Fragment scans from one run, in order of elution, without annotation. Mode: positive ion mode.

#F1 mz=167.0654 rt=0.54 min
strong (>30%): 167.0682
medium (5-30%): 84.9624 120.0802 121.0876 125.9844 135.9996 143.0526 143.9892 149.0583 150.0637 162.0048

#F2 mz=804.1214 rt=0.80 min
strong (>30%): 183.0990
medium (5-30%): 181.0832 183.0708 184.0973 301.0349 309.8861 383.0940 385.3726 391.9347 413.0177 417.1686 487.4213 492.5309 547.5621 607.4672 612.9981 644.0125 715.1127

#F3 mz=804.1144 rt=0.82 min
strong (>30%): 183.0981
medium (5-30%): 181.0831 184.1010 644.0090
weak (<5%): 326.9080 332.9631 372.4558 384.8995 389.1057 396.4451 426.1106 467.3641 476.0475 498.8683 622.0212 625.5123 627.0562 713.0474

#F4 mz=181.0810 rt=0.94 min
strong (>30%): 181.0820
medium (5-30%): 141.9576 158.9772 159.9669 177.9756
weak (<5%): 84.9600 111.9850 116.0286 116.9865 123.0772 124.0431 131.9773 138.0303 148.0731 150.9799 153.0674 168.0361 171.0395

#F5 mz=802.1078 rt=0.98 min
strong (>30%): 181.0831 182.0860 183.0964
medium (5-30%): 181.0572 199.1032 231.9833 282.9979 310.9722 462.5542 495.5790 559.1562 621.9901 628.9204 629.0146 629.7126 644.0276 647.9037 657.4779

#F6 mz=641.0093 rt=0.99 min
strong (>30%): 164.9334 207.9168 228.9090 245.0588 267.1301 277.0868 306.8754 333.0572 395.8185 472.5055 472.7193 511.0028 519.9922 528.8449 540.0105 555.0972 609.3987 622.0420

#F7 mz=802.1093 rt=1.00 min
strong (>30%): 181.0833 183.0983
medium (5-30%): 165.0929 181.0465 182.0823 292.8015 400.9751 466.9697 540.3618 563.0076 571.9744 615.8516 618.5505 622.0259 644.0076 649.5444 727.3686 734.8046

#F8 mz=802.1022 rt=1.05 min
strong (>30%): 181.0835 183.1024
medium (5-30%): 153.0439 182.0873 184.0962 318.9560 351.9868 396.8733 449.8194 474.0330 492.0075 568.9037 602.0410 607.9677 622.0302 636.1086 644.0102 646.9809

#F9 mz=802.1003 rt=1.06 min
strong (>30%): 181.0814 183.0978
medium (5-30%): 182.0834 297.0789 372.7758 410.9401 421.8765 422.2498 514.7641 518.0277 555.3043 571.1174 631.9084 634.9496 644.0086 662.9737 677.0995 791.8521

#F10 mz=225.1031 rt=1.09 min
strong (>30%): 80.9496 99.0422 146.0360 151.0382 182.9672 201.0188 202.9823 207.1369 207.9705 208.1131 219.0630

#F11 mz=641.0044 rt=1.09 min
strong (>30%): 641.0014
medium (5-30%): 188.0022 252.9290 286.0193 375.0021 429.8630 445.0753 504.9125 522.9221 537.4852 538.9743 540.9934 541.3190 542.0127 553.0774 582.0175 603.0322 637.9527

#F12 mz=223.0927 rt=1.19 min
strong (>30%): 223.0941
medium (5-30%): 84.9555 89.0560 113.0599 145.0608 149.0894 152.9760 179.0221 199.9872 216.0592
weak (<5%): 207.0935

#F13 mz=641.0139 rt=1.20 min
strong (>30%): 164.9463 183.0123 210.1156 356.1385 360.0489 360.9642 393.9634 401.0075 428.9598 442.9825 471.1389 476.0418 479.9923 602.0038 602.0609 633.3912 634.1841 638.9772

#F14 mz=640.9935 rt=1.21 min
strong (>30%): 217.9489 319.9631 343.9081 369.9044 394.9004 408.3800 471.9337 509.0161 530.0222 545.0316 546.0960 567.0772 602.0225 640.9937
medium (5-30%): 288.9996 331.0133 435.0639 520.2996

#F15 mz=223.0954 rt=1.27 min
strong (>30%): 223.0934
medium (5-30%): 118.9186 160.0560 167.0732 181.0879 205.0891
weak (<5%): 138.9594 151.0803 165.0088 168.9858 202.0682 216.9635

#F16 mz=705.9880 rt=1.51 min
strong (>30%): 644.0078
medium (5-30%): 83.0232 228.9036 315.0017 317.1037 342.9662 345.2250 391.4448 411.8717 432.9876 444.9977 455.7181 493.0424 527.0374 602.0206 643.9501 645.0220 705.9832

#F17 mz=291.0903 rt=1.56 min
strong (>30%): 123.0408 139.0376
medium (5-30%): 140.0419 144.0626 147.0409 149.0645 161.0581 165.0140 165.0617 179.0705 194.1174 200.0300 201.0094 207.0760 208.0734 216.9975 289.0062 291.0936

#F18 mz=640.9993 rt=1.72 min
strong (>30%): 183.9496 233.9150 259.1001 299.0377 352.9510 368.9593 377.4561 397.8987 406.9568 436.0626 439.9853 467.0915 502.9869 510.1113 514.9561 602.0179 621.9965 640.9925

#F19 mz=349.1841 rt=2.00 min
strong (>30%): 185.0809 349.1829
medium (5-30%): 125.0600
weak (<5%): 153.0510 154.0620 155.0677 156.9845 170.0548 170.9888 171.0698 173.0338 186.0918 197.0859 266.0269 279.7374 317.6808 320.9550 341.0929

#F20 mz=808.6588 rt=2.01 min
strong (>30%): 498.1494
medium (5-30%): 139.0279 150.9723 185.0824 201.1392 219.0154 244.0563 331.8054 360.0033 383.0924 385.0718 420.4959 453.1346 479.5153 499.1475 500.1629 533.0012 681.5974

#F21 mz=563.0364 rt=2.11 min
strong (>30%): 293.0150
medium (5-30%): 150.0970 216.0479 228.7347 233.0448 271.0402 271.9318 295.1351 311.0233 344.9982 383.8746 400.9550 426.1284 447.4981 465.0630 488.0775 501.1643 519.0284

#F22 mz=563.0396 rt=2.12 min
strong (>30%): 293.0122
medium (5-30%): 121.1013 126.8888 187.0339 236.0144 250.0815 263.1277 281.1402 293.1466 294.0093 294.9773 321.0737 363.0201 431.0913 447.2325 472.5727 547.9224 561.1535

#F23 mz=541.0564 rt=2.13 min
strong (>30%): 156.0093 271.0321
medium (5-30%): 108.0428 158.0035 231.0588 249.0015 258.0121 269.1349 272.0260 279.1198 283.1536 305.0451 359.2949 362.9929 374.7558 435.0806 466.6536
weak (<5%): 157.0089

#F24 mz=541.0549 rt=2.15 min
strong (>30%): 156.0115 271.0302
medium (5-30%): 155.9528 269.1303 272.0302 273.0231 298.0744 363.0088 412.0222
weak (<5%): 157.0096 165.1119 177.9721 213.9823 221.9133 311.1544 357.1064 468.0247 499.1505

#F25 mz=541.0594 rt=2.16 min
strong (>30%): 156.0094 271.0318
medium (5-30%): 269.1327 272.0312 273.0326
weak (<5%): 158.0024 205.1013 267.1130 271.1206 274.0308 281.0103 283.1536 317.1557 332.1716 391.0302 454.1467 521.1943 531.4894

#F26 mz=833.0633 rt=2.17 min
strong (>30%): 293.0146
medium (5-30%): 209.0757 294.0128 295.0069 311.0271 314.9910 563.0410 564.0453
weak (<5%): 317.0243 385.8491 421.0536 453.0783 560.1713 562.5297 580.0147 767.3921 799.9791 829.5930

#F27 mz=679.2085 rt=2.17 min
strong (>30%): 409.1830
medium (5-30%): 119.0863 363.0053 410.1817 411.1908
weak (<5%): 271.0310 279.0444 301.0262 308.9780 309.0741 342.9916 516.0623 528.2985 550.9636 561.6631 621.9711 634.6798 655.7236

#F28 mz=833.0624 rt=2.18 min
strong (>30%): 293.0123
medium (5-30%): 223.0711 293.0530 294.0123 295.0057 399.9840 480.2670 491.0589 523.5657 563.0391 564.0517 574.1498 578.4428 683.2864 760.5370 789.1763
weak (<5%): 143.0649 543.8270

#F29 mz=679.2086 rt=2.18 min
strong (>30%): 409.1818
medium (5-30%): 82.0368 113.0581 267.1555 271.0307 322.9978 348.9654 408.9411 410.1894 411.1920 418.0534 455.0690 462.0611 519.0131 524.0168 541.6870 634.5898 666.4109

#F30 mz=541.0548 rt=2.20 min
strong (>30%): 156.0110 271.0305 272.0282
medium (5-30%): 153.0446 157.0155 234.1258 243.9136 254.9209 273.0313 280.1095 283.1580 287.0750 376.9703 388.9983 453.0955 494.5325
weak (<5%): 324.1428 488.1037

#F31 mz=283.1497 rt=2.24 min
strong (>30%): 283.1516
medium (5-30%): 119.0854 133.1093 171.9909 203.0573 203.1041 215.0578 216.0935 223.0928 239.1279 247.1258 254.9495 265.1006 265.1381 276.0734 281.1429

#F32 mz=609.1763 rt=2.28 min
strong (>30%): 609.1778
medium (5-30%): 153.0631 177.0390 216.0490 238.0405 267.0850 268.0782 310.1347 311.1516 323.1499 339.1784 366.1694 513.9239 547.0612 550.1083 558.7961 606.2228 607.2135

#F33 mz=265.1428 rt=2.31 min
strong (>30%): 265.1405
medium (5-30%): 116.9877 144.0952 149.0598 159.0784 173.0321 175.0758 176.0698 193.0549 193.0818 209.1132 211.1238 221.0773 231.1197 233.0513 245.0641 249.1060 251.1056

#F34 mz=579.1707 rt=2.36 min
strong (>30%): 579.1699
medium (5-30%): 174.0005 179.0690 242.9244 247.1387 259.0410 265.1407 283.1494 291.1172 298.2481 307.1510 337.1288 353.1968 384.8211 405.0554 479.9492 480.1628 531.1578

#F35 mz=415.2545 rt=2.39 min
strong (>30%): 89.0590 133.0844 177.1102
medium (5-30%): 90.0625 102.0889 116.9872 134.0891 169.9993 173.1249 185.1163 198.9402 221.1358 233.0075 245.0991 277.0201 309.1800 329.0547 331.1354

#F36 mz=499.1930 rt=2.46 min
strong (>30%): 499.1895
medium (5-30%): 137.0546 165.0590 201.0308 204.9683 246.0036 267.1598 297.1755 300.1306 317.0854 328.0812 384.0836 398.4017 418.9872 465.1683 479.2411 496.1750 497.2520

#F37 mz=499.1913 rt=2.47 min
strong (>30%): 499.1979
medium (5-30%): 137.0210 137.0608 138.0276 164.0309 243.0321 267.1556 297.1478 319.0089 342.9715 354.1326 416.9980 417.0844 439.0880 477.0403 479.2351 497.2026 497.2418

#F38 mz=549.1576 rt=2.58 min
strong (>30%): 549.1594
medium (5-30%): 125.0932 139.0734 167.0711 174.0179 181.0467 219.1017 237.0225 278.0740 297.0510 327.0937 365.0579 373.1562 399.0826 473.1971 491.1989 513.1842 547.2127

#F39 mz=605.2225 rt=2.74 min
strong (>30%): 605.2162
medium (5-30%): 169.0811 179.0505 217.9715 307.1635 309.0956 323.1999 344.1027 346.9879 358.1345 367.1617 396.1145 425.0371 463.1411 465.1215 501.1654 527.5914 557.1703

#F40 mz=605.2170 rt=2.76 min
strong (>30%): 605.2184
medium (5-30%): 137.0932 168.0682 181.0507 188.9597 191.1074 208.9686 309.0942 354.0453 364.3761 373.1235 409.0252 416.1179 428.1917 443.1442 443.1903 551.9750 553.8124

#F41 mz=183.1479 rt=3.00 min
strong (>30%): 156.1397 183.1487
medium (5-30%): 128.0477 131.9816 141.9543 152.0803 156.1112 158.9968 159.9687 161.0920 162.1066 163.0557 164.1091 171.0970

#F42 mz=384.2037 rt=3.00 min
strong (>30%): 384.2055
weak (<5%): 91.0639 117.0559 161.0312 175.0907 205.0343 205.1244 207.0984 218.1539 225.1005 236.1643 244.0615 261.0835 267.1196 317.0284 330.0891 365.1773 381.6962

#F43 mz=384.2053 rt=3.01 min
strong (>30%): 384.2028
medium (5-30%): 205.1366 367.1570 381.6982
weak (<5%): 121.1005 183.0347 206.0290 227.9462 240.1916 267.0729 268.0970 280.1000 283.1167 309.1302 316.0932 320.0976 331.2170 333.1033

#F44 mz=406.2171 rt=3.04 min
strong (>30%): 406.2184
medium (5-30%): 125.0580 133.0758 166.0912 167.1082 183.2088 207.0645 221.0795 231.1379 237.0878 238.0586 276.1563 281.1445 308.0535 324.1040 326.1127 377.2653 403.7096

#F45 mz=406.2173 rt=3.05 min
strong (>30%): 406.2196
weak (<5%): 99.0429 133.0808 139.0522 148.0812 181.0605 186.0596 205.0970 221.1294 293.0524 299.1137 338.0622 356.8787 360.1474 373.2547 393.1888 403.7116 404.1521

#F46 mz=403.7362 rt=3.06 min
strong (>30%): 89.0590 107.0635 175.0247 181.0471 204.9895 205.0407 209.0582 241.0416 254.1356 256.9444 277.0583 278.1666 324.1006 335.1005 367.2544 378.9972 384.1338 393.1426

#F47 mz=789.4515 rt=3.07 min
strong (>30%): 789.4454
medium (5-30%): 89.0611 121.9286 297.0420 310.0824 330.0777 396.1328 401.0328 403.0322 435.9756 484.1572 520.0209 542.1777 554.6856 622.0389 633.2421 635.7983 677.9915

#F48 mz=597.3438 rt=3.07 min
strong (>30%): 597.3463
medium (5-30%): 145.0849 155.0830 161.0095 161.1152 189.0716 229.0184 236.1743 282.0141 291.0888 296.9305 432.2145 442.1220 477.0832 499.1157 558.3298 594.3211 595.2150

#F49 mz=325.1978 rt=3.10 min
strong (>30%): 181.0513 325.1981
medium (5-30%): 99.0813 132.0638 140.0505 159.0951 162.0251 170.0248 182.0544 185.1272 199.9958 203.0165 273.1858 291.1099 301.0746 307.1101 323.1510 323.1772

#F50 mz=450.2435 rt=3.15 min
strong (>30%): 450.2428
medium (5-30%): 447.7460 448.2520
weak (<5%): 120.0453 169.1012 177.0865 244.9855 261.0951 267.1377 285.1583 297.0700 299.1181 346.0383 376.2027 439.2570 443.9191 447.2303 448.1927

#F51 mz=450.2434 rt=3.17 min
strong (>30%): 450.2443
medium (5-30%): 102.0677 144.0766 166.0876 174.1375 182.2297 188.1024 283.1729 324.1230 349.1667 354.1463 434.2234 447.2278 447.7331
weak (<5%): 232.1260 251.1458 306.1458 332.1418

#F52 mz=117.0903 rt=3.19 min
strong (>30%): 89.0583 117.0898
medium (5-30%): 75.0427 87.0444 99.0235

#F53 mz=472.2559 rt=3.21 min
strong (>30%): 472.2579
medium (5-30%): 188.0999 276.1530 327.0888 399.1750 469.2512 469.7609 470.2505
weak (<5%): 166.0887 177.0524 233.0721 249.1299 266.8874 280.1817 382.1252 395.0504 429.5233 469.2013

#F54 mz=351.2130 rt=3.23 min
strong (>30%): 235.0913 351.2144
medium (5-30%): 125.9904 191.0573 209.0686 233.0565 236.0993 259.1197 277.0998 287.1996 307.0883 307.1413 314.1864 328.1053 333.1965 335.1879 349.1577 349.1926

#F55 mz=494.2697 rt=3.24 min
strong (>30%): 494.2697
medium (5-30%): 89.0587 109.0660 133.0894 149.0821 151.0422 159.1107 177.1070 193.0891 239.0909 253.0010 305.1705 306.9151 337.2416 368.1707 446.7763 479.2562 492.2538

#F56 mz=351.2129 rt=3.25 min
strong (>30%): 351.2143
medium (5-30%): 111.0829 121.0326 149.0606 150.0643 163.1257 168.0717 214.9840 217.1268 235.0923 237.0718 239.9992 246.0235 257.0950 261.0665 276.9867 349.1602 349.1966

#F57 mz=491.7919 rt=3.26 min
strong (>30%): 121.9918 133.0872 158.9315 163.0239 173.0890 177.1212 183.0627 210.1171 237.0931 261.0241 305.1372 306.1474 317.0572 348.0092 349.1784 358.0685 469.2505 471.0419

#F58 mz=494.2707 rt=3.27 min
strong (>30%): 494.2669
medium (5-30%): 133.0873 144.0837 166.0827 200.9638 240.0299 254.1440 265.9659 282.0852 307.0920 309.0940 325.1323 367.2709 409.1752 475.2949 479.0325 483.7989 491.2590

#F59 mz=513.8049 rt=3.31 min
strong (>30%): 127.0693 158.1064 160.1199 165.0549 166.9969 181.0467 246.9096 307.1030 327.1259 343.0948 365.0311 397.1759 405.2128 434.2970 443.1833 471.1141 492.0753 505.8063

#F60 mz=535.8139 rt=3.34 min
strong (>30%): 102.0671 160.0623 161.0156 247.1268 268.0298 276.0743 298.0464 305.0797 316.0533 428.1978 441.5417 462.2866 475.0691 501.0938 513.7742 533.2739 534.2764 535.8174

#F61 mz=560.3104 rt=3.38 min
strong (>30%): 560.3101
medium (5-30%): 89.0593 103.0533 125.0539 137.0582 177.1176 247.0802 248.0928 250.1117 317.1027 417.0773 445.1072 460.1081 471.1817 539.0814 557.3000 557.8353 558.3132

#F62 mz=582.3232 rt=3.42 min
strong (>30%): 582.3221
medium (5-30%): 123.0441 168.0918 177.0462 181.0878 184.0700 263.0866 314.1130 335.1460 367.3487 520.4335 521.3729 571.3239 571.8360 573.1425 579.3122 580.2718 580.3361

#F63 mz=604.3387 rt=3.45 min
strong (>30%): 604.3349
medium (5-30%): 144.0820 156.9326 161.0646 181.0485 188.1055 229.0385 295.0258 363.2147 430.0682 442.0093 461.2734 488.5669 593.3361 600.4789 601.3231 602.1559 602.3187

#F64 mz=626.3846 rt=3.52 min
strong (>30%): 623.0337
medium (5-30%): 245.9336 287.9466 541.0140 622.0264 624.0366
weak (<5%): 212.9155 244.9263 247.9266 289.9450 312.9474 329.9469 333.9499 349.9635 394.9711 477.9952 539.9980 559.0180

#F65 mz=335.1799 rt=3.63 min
strong (>30%): 335.1815
medium (5-30%): 89.0608 101.0534 137.0973 195.0175 195.0628 207.1000 212.1341 216.9441 241.0660 261.0599 270.0064 285.1562 286.0760 288.9940 301.1856 315.0116 333.2039

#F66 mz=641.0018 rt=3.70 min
strong (>30%): 211.0169 212.9575 249.0550 264.0571 291.1347 361.1309 378.8940 386.0947 389.4500 441.1434 449.0076 481.1886 514.0521 525.1920 536.9608 540.9988 596.9925 622.0261

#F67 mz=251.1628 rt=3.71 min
strong (>30%): 251.1588
medium (5-30%): 116.0274 147.1157 153.1265 163.1109 166.9875 176.0803 221.1095 227.0335 233.0679 247.0860
weak (<5%): 168.9641

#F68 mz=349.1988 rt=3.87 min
strong (>30%): 349.2010
medium (5-30%): 98.0305 124.9882 186.9400 209.1311 210.0406 215.0427 231.1067 235.1280 251.1291 288.9792 297.6950 310.0261
weak (<5%): 215.1387 245.0691 339.0839 341.1454 347.1744

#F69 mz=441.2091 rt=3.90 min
strong (>30%): 441.2054
medium (5-30%): 93.0621 207.0327 221.0291 229.0630 263.0854 275.1243 309.0804 321.1666 335.1817 349.0064 388.1330 389.2715 421.2368 423.0418 439.2286 439.2718 439.3242

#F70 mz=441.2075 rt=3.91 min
strong (>30%): 441.2114
medium (5-30%): 95.0176 102.0674 140.0782 181.0863 198.0063 235.0211 257.0661 267.1038 267.9345 299.0876 299.1108 319.0302 362.1056 387.0009 418.2040 424.2740 438.2514

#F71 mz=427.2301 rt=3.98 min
strong (>30%): 427.2304
medium (5-30%): 163.0442 169.1102 171.0818 180.9340 183.0982 189.0654 202.0003 215.1044 217.1399 218.1420 269.9348 309.1060 320.1173 328.1277 377.0718 425.2262 425.2604

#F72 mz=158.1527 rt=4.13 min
strong (>30%): 158.1515
medium (5-30%): 124.9987 129.0538 138.0193

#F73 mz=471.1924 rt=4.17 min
strong (>30%): 245.0642 471.1861
medium (5-30%): 109.0626 158.9250 160.9896 206.7758 207.0416 209.0545 226.0740 246.0565 263.0786 290.1497 301.1065 319.1103 357.0927 420.1820 437.5127 443.0070

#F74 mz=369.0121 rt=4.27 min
strong (>30%): 109.0952 116.0605 152.0570 205.0961 246.9301 247.9324 251.9852 285.0952 311.0421 338.7436 342.2047 347.1333 348.7401 367.2089
medium (5-30%): 107.0821 129.0484 188.9607 217.0327
